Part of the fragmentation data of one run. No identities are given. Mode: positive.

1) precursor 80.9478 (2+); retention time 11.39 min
[54.0341,5]
[54.6565,1]
[57.6215,1]
[59.0130,1]
[67.9215,1]
[69.8563,1]
[79.0542,8]
[80.9478,100]
[85.6126,1]
[88.5618,1]
[91.6207,3]
[91.6234,3]
[94.0251,1]

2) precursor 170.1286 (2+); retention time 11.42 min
[59.0606,7]
[68.0496,7]
[70.0652,14]
[92.0494,4]
[93.0572,4]
[111.0916,100]
[112.0756,4]
[134.0600,10]
[152.0706,55]
[170.1287,11]

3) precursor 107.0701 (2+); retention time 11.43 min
[63.0442,6]
[89.0596,100]
[91.0543,4]
[91.6209,5]
[91.6232,5]
[107.0703,4]
[116.2716,4]

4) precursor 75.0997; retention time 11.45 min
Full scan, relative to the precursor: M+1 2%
[75.0998,100]

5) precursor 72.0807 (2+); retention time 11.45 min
[55.0545,6]
[57.0576,2]
[72.0808,100]

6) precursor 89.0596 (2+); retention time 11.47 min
[53.0711,2]
[72.0444,5]
[72.0808,3]
[72.9371,3]
[75.0173,2]
[82.8438,3]
[84.5014,2]
[87.0040,19]
[89.0597,100]
[90.9476,3]
[91.6221,4]
[94.8424,3]
[98.5148,2]
[108.9693,3]

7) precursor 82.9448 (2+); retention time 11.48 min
[53.0389,5]
[55.0546,100]
[82.9449,45]

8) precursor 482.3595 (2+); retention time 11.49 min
[57.0702,8]
[60.0810,5]
[62.0603,7]
[71.0856,7]
[85.1011,5]
[86.0964,17]
[95.0855,3]
[104.1070,100]
[124.9998,10]
[155.0105,3]
[184.0733,41]
[310.3103,5]
[341.3045,31]

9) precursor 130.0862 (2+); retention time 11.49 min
[57.0702,9]
[70.0652,100]
[74.0964,12]
[87.0041,4]
[89.0597,20]
[130.0863,36]

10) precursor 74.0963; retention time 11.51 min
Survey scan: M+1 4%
[74.0601,1]
[74.0964,100]

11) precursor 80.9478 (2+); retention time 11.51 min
[50.4416,1]
[53.0389,1]
[55.5416,1]
[57.4297,1]
[74.4395,1]
[79.0541,5]
[80.9478,100]
[90.5531,1]

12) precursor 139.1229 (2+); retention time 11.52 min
[68.0495,2]
[68.9972,7]
[70.0652,4]
[80.9479,22]
[94.0652,1]
[96.0807,5]
[97.0760,14]
[98.0964,12]
[110.0839,2]
[111.0076,4]
[111.0917,12]
[122.0965,3]
[124.0997,2]
[139.1230,100]

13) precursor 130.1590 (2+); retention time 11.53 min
[57.0702,16]
[70.0652,75]
[74.0964,21]
[87.0040,3]
[89.0597,15]
[130.1591,100]

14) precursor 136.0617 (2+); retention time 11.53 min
[91.0543,2]
[119.0352,1]
[136.0618,100]

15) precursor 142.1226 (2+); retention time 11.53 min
[55.0546,44]
[57.0702,100]
[59.0607,8]
[60.0446,11]
[70.0653,7]
[72.0808,8]
[83.0855,11]
[97.0648,10]
[98.0964,25]
[100.0868,9]
[101.0961,7]
[118.9673,6]
[124.1121,8]
[142.1228,43]

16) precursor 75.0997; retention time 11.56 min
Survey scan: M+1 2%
[75.0998,100]

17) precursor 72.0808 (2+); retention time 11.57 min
[55.0545,7]
[57.0576,3]
[72.0808,100]

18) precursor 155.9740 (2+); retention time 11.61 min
[70.9579,31]
[72.9371,7]
[88.9684,11]
[90.9477,6]
[111.9844,36]
[129.9950,8]
[132.9582,86]
[150.9688,100]
[155.9742,10]
[173.9848,7]

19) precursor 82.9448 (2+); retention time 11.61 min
[55.0546,100]
[82.9449,36]

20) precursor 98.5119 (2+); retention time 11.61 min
[54.0341,5]
[55.0545,11]
[56.0498,50]
[57.0450,22]
[69.0574,14]
[70.0652,100]
[71.0604,5]
[77.9987,5]
[79.0542,5]
[81.0447,22]
[81.0699,16]
[87.0040,30]
[113.9637,13]
[131.9743,10]

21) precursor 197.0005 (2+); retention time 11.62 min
[70.9579,9]
[80.9479,100]
[88.9685,5]
[111.9844,50]
[129.9951,15]
[132.9583,46]
[138.0662,4]
[150.9689,67]
[155.9743,53]
[173.9848,52]

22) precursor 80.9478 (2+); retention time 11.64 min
[51.4525,1]
[53.6465,1]
[54.0342,2]
[59.3764,1]
[59.8437,1]
[67.5295,1]
[68.5147,1]
[70.7923,1]
[74.8868,1]
[76.2392,1]
[79.0543,7]
[80.9479,100]
[94.1627,1]

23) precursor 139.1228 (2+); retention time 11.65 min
[68.9972,6]
[70.0652,4]
[80.9479,20]
[81.0699,2]
[84.0808,1]
[96.0808,5]
[97.0761,14]
[98.0965,12]
[110.0839,2]
[111.0077,4]
[111.0917,12]
[122.0965,3]
[124.0996,2]
[139.1230,100]

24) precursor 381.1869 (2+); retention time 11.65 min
[69.0336,5]
[85.0284,5]
[86.0964,52]
[97.0284,12]
[115.0390,18]
[136.0619,100]
[143.0339,4]
[161.0445,28]

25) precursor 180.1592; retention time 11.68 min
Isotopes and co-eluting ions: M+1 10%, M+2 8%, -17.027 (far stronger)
[68.0125,24]
[79.9245,27]
[80.9479,100]

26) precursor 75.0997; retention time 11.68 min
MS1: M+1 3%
[75.0635,1]
[75.0998,100]

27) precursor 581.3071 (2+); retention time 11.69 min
[55.0546,6]
[67.0544,10]
[69.0700,15]
[81.0699,14]
[83.0855,16]
[95.0855,20]
[97.1012,11]
[98.9842,36]
[109.0285,6]
[109.1012,10]
[121.1012,11]
[135.1168,10]
[155.0104,100]
[339.2887,15]

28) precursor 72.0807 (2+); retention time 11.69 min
[55.0546,6]
[57.0576,3]
[72.0808,100]

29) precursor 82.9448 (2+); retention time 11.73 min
[53.0025,3]
[55.0546,100]
[82.9449,45]

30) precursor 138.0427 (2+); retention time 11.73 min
[82.0650,2]
[95.0432,3]
[111.0382,5]
[120.0385,3]
[138.0430,100]

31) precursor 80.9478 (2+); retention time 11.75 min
[52.6164,1]
[54.0342,13]
[60.0089,1]
[60.6606,1]
[64.7183,1]
[67.7517,1]
[69.2646,1]
[71.2504,1]
[79.0544,3]
[80.9479,100]
[91.6208,1]
[91.6233,2]
[98.9025,1]

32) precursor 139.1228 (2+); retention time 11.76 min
[68.9972,5]
[70.0652,4]
[80.9479,19]
[81.0699,1]
[84.0808,2]
[96.0808,5]
[97.0760,14]
[98.0964,11]
[110.0839,2]
[111.0077,5]
[111.0917,12]
[122.0965,3]
[124.0995,2]
[139.1230,100]

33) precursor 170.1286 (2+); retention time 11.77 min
[59.0607,6]
[68.0496,8]
[70.0652,17]
[92.0495,4]
[111.0917,100]
[112.0757,4]
[134.0601,5]
[152.0707,25]
[170.1289,11]

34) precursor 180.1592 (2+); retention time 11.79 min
[54.7454,37]
[69.4901,36]
[70.0011,37]
[80.9479,100]
[91.6205,38]
[95.1941,44]
[96.7250,40]
[99.9777,47]
[114.0343,46]
[136.5694,42]
[139.2246,41]
[144.0932,39]
[156.8527,53]
[191.4115,47]

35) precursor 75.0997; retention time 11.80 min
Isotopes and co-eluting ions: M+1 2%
[75.0998,100]

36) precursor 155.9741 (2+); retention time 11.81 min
[58.0654,8]
[70.9579,24]
[72.9372,7]
[86.0600,5]
[88.9684,11]
[90.9477,5]
[97.0761,6]
[111.9844,34]
[129.9951,10]
[132.9583,66]
[139.1229,6]
[150.9689,100]
[155.9741,7]
[173.9848,7]

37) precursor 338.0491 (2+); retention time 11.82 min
[58.0654,100]
[81.0699,12]
[82.0652,5]
[112.0757,26]
[114.0913,10]
[123.1170,15]
[138.1278,39]
[155.0892,4]
[168.1384,3]
[169.1339,5]
[182.0812,6]
[183.0847,7]
[183.1494,17]

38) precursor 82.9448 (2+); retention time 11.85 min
[53.0389,4]
[55.0546,100]
[56.0498,4]
[82.9449,40]

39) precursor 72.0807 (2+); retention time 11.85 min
[55.0546,6]
[57.0576,3]
[72.0808,100]

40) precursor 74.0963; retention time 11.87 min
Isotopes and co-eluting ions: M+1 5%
[74.0964,100]

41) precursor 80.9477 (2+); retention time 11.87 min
[54.0341,2]
[54.3181,1]
[58.9569,1]
[60.3704,1]
[65.3455,1]
[66.1816,2]
[70.2723,1]
[70.8453,1]
[79.0543,6]
[80.9479,100]

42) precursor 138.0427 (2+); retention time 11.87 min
[95.0432,3]
[111.0383,4]
[120.0386,3]
[138.0431,100]

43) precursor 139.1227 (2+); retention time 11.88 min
[68.0496,1]
[68.9972,7]
[70.0652,4]
[80.9479,18]
[81.0699,2]
[84.0809,1]
[96.0807,5]
[97.0760,13]
[98.0964,10]
[111.0077,5]
[111.0917,12]
[122.0965,3]
[124.0994,2]
[139.1230,100]

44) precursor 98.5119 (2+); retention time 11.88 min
[55.0545,12]
[56.0498,56]
[57.0450,11]
[69.0574,9]
[70.0652,100]
[79.0542,5]
[81.0448,10]
[81.0699,19]
[87.0040,14]
[113.9638,9]

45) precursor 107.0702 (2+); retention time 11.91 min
[50.5799,3]
[62.7682,3]
[63.0442,14]
[89.0597,100]
[91.7254,4]
[103.2112,3]
[104.1965,3]

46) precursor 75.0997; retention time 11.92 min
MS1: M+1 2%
[75.0998,100]

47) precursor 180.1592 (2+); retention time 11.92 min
[70.0652,53]
[80.9478,53]
[96.0555,15]
[96.0809,16]
[110.0714,56]
[111.0916,14]
[135.0666,26]
[137.0824,39]
[137.1076,100]
[138.0664,56]
[138.0774,88]
[138.1027,42]
[139.0615,17]
[139.0978,67]

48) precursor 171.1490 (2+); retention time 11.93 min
[55.0546,5]
[70.0652,3]
[72.0444,55]
[72.0808,3]
[83.0855,15]
[89.0709,84]
[111.0917,9]
[112.0951,23]
[126.1278,3]
[153.0741,4]
[171.1492,100]

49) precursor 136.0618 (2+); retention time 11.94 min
[119.0353,1]
[136.0619,100]

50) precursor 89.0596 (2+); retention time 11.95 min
[53.6474,3]
[57.4179,2]
[58.0290,3]
[62.9464,3]
[71.8619,3]
[72.0445,5]
[72.0809,15]
[81.3522,3]
[81.6560,3]
[89.0597,100]
[91.6218,5]

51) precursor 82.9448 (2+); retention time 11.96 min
[53.0390,4]
[55.0546,100]
[82.9449,39]

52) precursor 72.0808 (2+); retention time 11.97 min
[55.0546,5]
[57.0576,2]
[72.0808,100]

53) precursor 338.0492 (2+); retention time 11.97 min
[71.0371,39]
[100.6300,22]
[112.0754,21]
[154.0865,78]
[155.0898,71]
[164.1041,23]
[176.3044,22]
[182.0816,99]
[183.0847,100]
[232.1544,24]
[250.4612,22]
[286.8975,20]
[291.9288,21]
[317.0735,21]

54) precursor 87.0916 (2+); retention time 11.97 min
[59.0494,2]
[59.0606,2]
[70.0652,44]
[87.0917,100]

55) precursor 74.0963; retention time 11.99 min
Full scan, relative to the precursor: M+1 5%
[74.0601,1]
[74.0965,100]

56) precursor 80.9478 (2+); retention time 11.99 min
[54.0342,2]
[65.8551,1]
[67.1654,1]
[79.0542,3]
[80.9479,100]
[82.5932,1]
[95.8635,1]

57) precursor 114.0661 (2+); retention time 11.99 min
[72.0444,1]
[72.0808,1]
[86.0713,11]
[104.0817,1]
[114.0662,100]

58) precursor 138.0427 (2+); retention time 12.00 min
[95.0433,3]
[111.0382,4]
[120.0385,5]
[138.0432,100]

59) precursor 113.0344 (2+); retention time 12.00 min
[58.0654,1]
[70.0288,28]
[70.0652,8]
[95.0240,3]
[95.0604,2]
[96.0080,16]
[96.0808,6]
[113.0346,100]

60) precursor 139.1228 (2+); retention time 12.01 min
[68.0496,2]
[68.9972,6]
[70.0652,4]
[80.9479,14]
[94.0651,2]
[96.0808,5]
[97.0761,13]
[98.0965,11]
[110.0839,2]
[111.0077,4]
[111.0917,11]
[122.0964,4]
[124.0997,2]
[139.1231,100]

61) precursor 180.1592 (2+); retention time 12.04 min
[60.5664,15]
[70.0652,31]
[70.5588,13]
[72.0485,13]
[80.9478,21]
[84.2779,14]
[99.7711,15]
[111.0917,26]
[129.9437,13]
[137.1074,100]
[138.0780,15]
[183.2347,13]
[184.3409,14]
[198.2119,14]

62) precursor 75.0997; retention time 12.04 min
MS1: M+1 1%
[75.0998,100]

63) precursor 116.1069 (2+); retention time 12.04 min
[72.0808,100]
[116.1070,4]

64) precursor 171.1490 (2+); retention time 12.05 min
[55.0545,4]
[70.0652,4]
[71.0686,3]
[72.0444,53]
[72.0808,3]
[83.0855,17]
[89.0709,80]
[111.0917,9]
[112.0892,3]
[112.0950,25]
[153.0739,4]
[171.1492,100]

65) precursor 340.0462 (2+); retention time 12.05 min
[57.0702,59]
[58.0653,100]
[67.3782,59]
[71.0372,90]
[87.0378,64]
[100.7737,60]
[103.7270,61]
[104.2762,62]
[109.3391,69]
[114.2791,73]
[142.9409,77]
[215.5174,60]
[256.2457,80]
[364.3662,79]

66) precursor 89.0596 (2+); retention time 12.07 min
[58.0290,2]
[72.0444,11]
[72.0808,5]
[76.4254,3]
[76.6764,2]
[79.4047,2]
[80.3415,2]
[84.5132,2]
[86.5058,2]
[89.0597,100]
[91.6212,5]
[91.6236,3]
[91.6318,2]
[95.8630,3]

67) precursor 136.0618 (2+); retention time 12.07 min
[119.0352,1]
[136.0619,100]

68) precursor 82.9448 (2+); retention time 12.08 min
[53.0389,3]
[55.0546,100]
[82.9449,40]

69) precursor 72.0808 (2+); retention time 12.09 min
[55.0546,5]
[57.0576,2]
[72.0808,100]

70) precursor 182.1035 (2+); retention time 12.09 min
[70.0651,7]
[72.0808,9]
[75.9924,6]
[96.0808,12]
[97.0760,7]
[98.0965,9]
[111.0917,29]
[125.1074,5]
[137.0457,5]
[137.1075,20]
[139.1230,100]
[154.0862,10]
[165.1387,8]

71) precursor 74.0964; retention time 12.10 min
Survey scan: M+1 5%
[74.0600,1]
[74.0964,100]

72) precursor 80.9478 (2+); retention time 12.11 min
[53.0389,2]
[54.0342,2]
[54.9274,1]
[62.0791,1]
[66.3810,1]
[78.9600,1]
[79.0542,5]
[80.9479,100]
[91.3998,1]

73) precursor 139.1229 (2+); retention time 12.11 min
[68.0495,3]
[68.9972,7]
[70.0652,4]
[80.9478,11]
[94.0652,2]
[96.0807,5]
[97.0761,12]
[98.0964,10]
[110.0839,1]
[111.0077,4]
[111.0917,12]
[122.0965,3]
[124.0996,1]
[139.1230,100]

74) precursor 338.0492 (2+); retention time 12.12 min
[71.0371,70]
[91.6221,20]
[96.9951,25]
[135.1641,18]
[144.7917,20]
[155.0896,31]
[182.0815,68]
[183.0848,100]
[222.9345,21]
[227.6677,20]
[247.6038,18]
[256.2639,22]
[263.5635,18]
[325.0546,22]

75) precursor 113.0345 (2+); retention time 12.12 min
[55.0545,1]
[56.0498,2]
[58.0654,2]
[69.0336,2]
[70.0288,27]
[70.0652,27]
[72.0808,5]
[79.0542,1]
[95.0240,2]
[95.0603,2]
[96.0080,16]
[96.0808,22]
[113.0345,100]

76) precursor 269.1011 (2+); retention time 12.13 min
[58.0654,4]
[136.0619,100]
[137.0590,30]
[137.0651,94]
[139.0026,7]

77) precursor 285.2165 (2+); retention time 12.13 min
[58.0654,100]
[81.0699,6]
[82.0651,7]
[83.0855,5]
[84.0808,4]
[95.0856,4]
[98.0964,9]
[110.0965,13]
[112.1122,5]
[137.0652,3]
[140.1434,99]
[168.1384,9]
[169.1337,4]
[285.2192,12]

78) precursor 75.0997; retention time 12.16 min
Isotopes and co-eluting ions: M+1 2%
[75.0998,100]

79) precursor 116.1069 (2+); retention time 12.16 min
[72.0808,100]
[74.0964,4]
[116.1070,4]

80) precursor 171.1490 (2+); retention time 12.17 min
[55.0545,4]
[70.0652,4]
[71.0686,3]
[72.0444,53]
[72.0808,3]
[83.0855,13]
[89.0709,74]
[111.0916,9]
[112.0950,25]
[147.9451,4]
[153.0739,3]
[171.1492,100]

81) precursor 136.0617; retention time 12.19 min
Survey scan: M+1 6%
[119.0352,1]
[136.0618,100]

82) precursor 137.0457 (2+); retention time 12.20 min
[94.0399,1]
[109.0760,2]
[110.0349,2]
[119.0352,1]
[137.0458,100]

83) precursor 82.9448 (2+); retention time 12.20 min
[55.0546,100]
[82.9449,36]

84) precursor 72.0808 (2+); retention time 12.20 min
[55.0546,5]
[57.0576,2]
[72.0808,100]

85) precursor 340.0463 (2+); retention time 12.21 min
[57.0701,62]
[59.7757,63]
[71.0371,100]
[84.6799,57]
[88.1873,56]
[96.5368,64]
[133.1561,63]
[133.4838,68]
[137.3443,77]
[153.1936,77]
[224.1133,71]
[241.7597,69]
[294.5919,69]
[301.6157,71]

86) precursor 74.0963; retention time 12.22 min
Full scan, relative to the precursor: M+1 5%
[74.0601,1]
[74.0964,100]

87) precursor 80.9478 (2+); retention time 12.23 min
[54.0342,2]
[55.6955,1]
[57.3583,1]
[65.1281,1]
[79.0541,2]
[80.9478,100]
[91.4572,1]

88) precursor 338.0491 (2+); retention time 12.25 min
[71.0370,52]
[93.0624,25]
[93.6877,24]
[112.0248,22]
[129.4286,27]
[154.0864,81]
[155.0901,26]
[182.0812,100]
[183.0844,51]
[217.3387,26]
[223.9107,23]
[225.0403,30]
[290.7027,24]
[362.5826,27]

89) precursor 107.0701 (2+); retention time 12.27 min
[55.8994,3]
[63.0442,6]
[65.1293,3]
[82.6816,3]
[89.0597,100]
[91.6227,6]
[103.1279,3]
[107.0702,6]

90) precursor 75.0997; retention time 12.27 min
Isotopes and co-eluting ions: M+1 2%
[75.0998,100]

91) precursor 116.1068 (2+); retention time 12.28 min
[72.0808,100]
[74.0964,9]
[116.1070,4]

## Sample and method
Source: Mus musculus
Instrument: Thermo Exactive Plus Orbitrap
Method: HILIC, positive mode
Genotype: wild type
Time: 9 h
Treatment: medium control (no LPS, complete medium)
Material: bone marrow-derived macrophages
Sample: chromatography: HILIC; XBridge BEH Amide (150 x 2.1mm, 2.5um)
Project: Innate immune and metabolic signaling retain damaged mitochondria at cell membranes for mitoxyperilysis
